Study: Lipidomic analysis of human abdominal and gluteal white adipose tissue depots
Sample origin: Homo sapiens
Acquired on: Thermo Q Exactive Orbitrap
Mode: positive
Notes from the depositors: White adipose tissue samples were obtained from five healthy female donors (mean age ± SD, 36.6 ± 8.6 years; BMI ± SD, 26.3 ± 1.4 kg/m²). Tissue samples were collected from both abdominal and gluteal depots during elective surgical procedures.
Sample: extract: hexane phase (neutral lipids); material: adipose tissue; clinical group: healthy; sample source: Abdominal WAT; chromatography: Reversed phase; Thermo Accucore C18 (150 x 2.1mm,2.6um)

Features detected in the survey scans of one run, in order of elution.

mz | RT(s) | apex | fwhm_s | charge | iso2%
279.1594 | 1015 | 8.0e5 | 461 | 1 | -
732.6168 | 1015 | 5.8e5 | 11 | - | -
420.8855 | 1015 | 4.7e5 | 394 | - | -
379.9170 | 1015 | 2.8e5 | 536 | - | -
515.8925 | 1015 | 2.4e5 | 498 | - | -
831.6478 | 1015 | 1.5e5 | 11 | - | -
469.3294 | 1015 | 1.2e5 | 24 | - | -
587.5483 | 1015 | 1.1e5 | 22 | - | -
889.6536 | 1018 | 1.1e5 | 14 | - | -
427.8468 | 1018 | 1.0e5 | 22 | - | -
895.6808 | 1021 | 2.3e5 | 33 | - | -
830.6843 | 1021 | 1.4e5 | 14 | - | -
637.4688 | 1021 | 1.3e5 | 35 | - | -
490.8699 | 1021 | 1.2e5 | 41 | - | -
253.2163 | 1021 | 1.1e5 | 25 | - | -
329.0054 | 1024 | 7.8e5 | 415 | - | -
913.6675 | 1024 | 7.4e5 | 13 | 1 | -
885.6938 | 1024 | 4.7e5 | 35 | 1 | 27
890.7262 | 1024 | 4.6e5 | 16 | 1 | -
488.8733 | 1024 | 3.4e5 | 397 | - | -
744.6537 | 1024 | 2.9e5 | 11 | - | -
425.1350 | 1024 | 2.2e5 | 447 | - | -
823.6231 | 1024 | 2.0e5 | 19 | - | -
270.9780 | 1024 | 1.8e5 | 381 | - | -
692.8356 | 1024 | 1.2e5 | 327 | - | -
861.6366 | 1026 | 1.1e6 | 24 | 1 | -
807.6481 | 1026 | 9.7e5 | 27 | 1 | 15
924.7689 | 1026 | 8.9e5 | 35 | - | -
327.0084 | 1026 | 7.4e5 | 458 | - | -
942.7543 | 1026 | 6.4e5 | 21 | 1 | -
887.6527 | 1026 | 5.3e5 | 24 | 1 | -
947.7093 | 1026 | 3.1e5 | 11 | - | -
294.9392 | 1026 | 3.1e5 | 377 | - | -
783.6389 | 1026 | 2.2e5 | 30 | - | -
453.3258 | 1026 | 1.4e5 | 592 | - | -
354.8947 | 1026 | 1.4e5 | 239 | - | -
940.7418 | 1026 | 1.4e5 | 16 | - | -
825.7734 | 1026 | 1.1e5 | 14 | - | -
833.6618 | 1029 | 3.8e5 | 27 | 1 | -
843.7056 | 1032 | 1.6e6 | 16 | 1 | 29
937.7246 | 1032 | 9.6e5 | 16 | 1 | -
908.7906 | 1032 | 5.7e5 | 27 | 1 | -
850.7492 | 1032 | 3.4e5 | 24 | 1 | -
331.0024 | 1032 | 2.6e5 | 453 | - | -
856.7051 | 1032 | 2.3e5 | 54 | 1 | -
882.7731 | 1032 | 2.2e5 | 30 | - | -
860.6833 | 1032 | 1.9e5 | 58 | - | -
753.6446 | 1032 | 1.4e5 | 16 | - | -
527.4353 | 1032 | 1.3e5 | 389 | - | -
940.7968 | 1034 | 2.4e5 | 139 | 1 | -
852.7098 | 1034 | 2.2e5 | 53 | - | -
738.5927 | 1037 | 1.6e6 | 18 | - | -
768.6929 | 1037 | 1.3e6 | 32 | 1 | -
738.6063 | 1037 | 1.2e6 | 16 | - | -
942.8099 | 1037 | 5.5e5 | 67 | 1 | -
738.5729 | 1037 | 5.4e5 | 16 | - | -
801.5748 | 1037 | 4.4e5 | 16 | 1 | -
883.7769 | 1037 | 3.5e5 | 21 | - | -
879.8195 | 1037 | 2.3e5 | 730 | - | -
914.7285 | 1037 | 1.9e5 | 32 | - | -
388.3425 | 1037 | 1.5e5 | 190 | - | -
493.4255 | 1040 | 1.5e6 | 18 | 1 | -
549.4883 | 1040 | 9.6e5 | 13 | 1 | -
828.5929 | 1040 | 4.6e5 | 24 | 1 | -
795.7230 | 1040 | 4.0e5 | 16 | - | -
875.7903 | 1040 | 4.0e5 | 733 | - | -
831.6457 | 1040 | 2.6e5 | 13 | - | -
721.6350 | 1040 | 2.4e5 | 13 | - | -
947.5765 | 1040 | 2.1e5 | 11 | - | -
573.4890 | 1040 | 2.0e5 | 16 | - | -
808.7021 | 1042 | 1.3e6 | 21 | 1 | -
820.7311 | 1042 | 1.2e6 | 13 | - | -
863.6344 | 1042 | 1.1e6 | 13 | 1 | -
764.7339 | 1042 | 7.8e5 | 29 | - | -
601.5197 | 1042 | 4.4e5 | 24 | - | -
934.8060 | 1042 | 4.1e5 | 24 | - | -
447.2789 | 1042 | 3.4e5 | 246 | - | -
600.4686 | 1042 | 2.0e5 | 479 | - | -
908.7343 | 1042 | 1.7e5 | 13 | - | -
285.2425 | 1042 | 1.6e5 | 13 | - | -
572.4898 | 1042 | 1.4e5 | 26 | - | -
313.3661 | 1042 | 1.4e5 | 348 | - | -
495.4414 | 1045 | 1.4e6 | 16 | 1 | -
465.3939 | 1045 | 9.4e5 | 21 | 1 | -
547.4727 | 1045 | 8.1e5 | 16 | 1 | -
782.6867 | 1045 | 5.5e5 | 19 | 1 | -
712.6978 | 1045 | 5.0e5 | 11 | - | -
853.6070 | 1045 | 3.3e5 | 26 | - | -
973.5957 | 1045 | 1.9e5 | 16 | - | -
839.6746 | 1045 | 1.4e5 | 29 | - | -
834.7176 | 1048 | 1.5e6 | 37 | 1 | -
439.3785 | 1048 | 1.5e6 | 21 | 1 | -
519.4412 | 1048 | 1.2e6 | 18 | 1 | -
491.4099 | 1048 | 9.9e5 | 21 | 1 | -
930.8117 | 1048 | 5.4e5 | 24 | 1 | -
827.5894 | 1048 | 4.6e5 | 26 | - | -
935.8100 | 1048 | 4.0e5 | 16 | - | -
905.6077 | 1048 | 3.7e5 | 16 | - | -
599.5038 | 1048 | 2.6e5 | 18 | - | -
764.7497 | 1050 | 1.6e6 | 24 | 1 | -
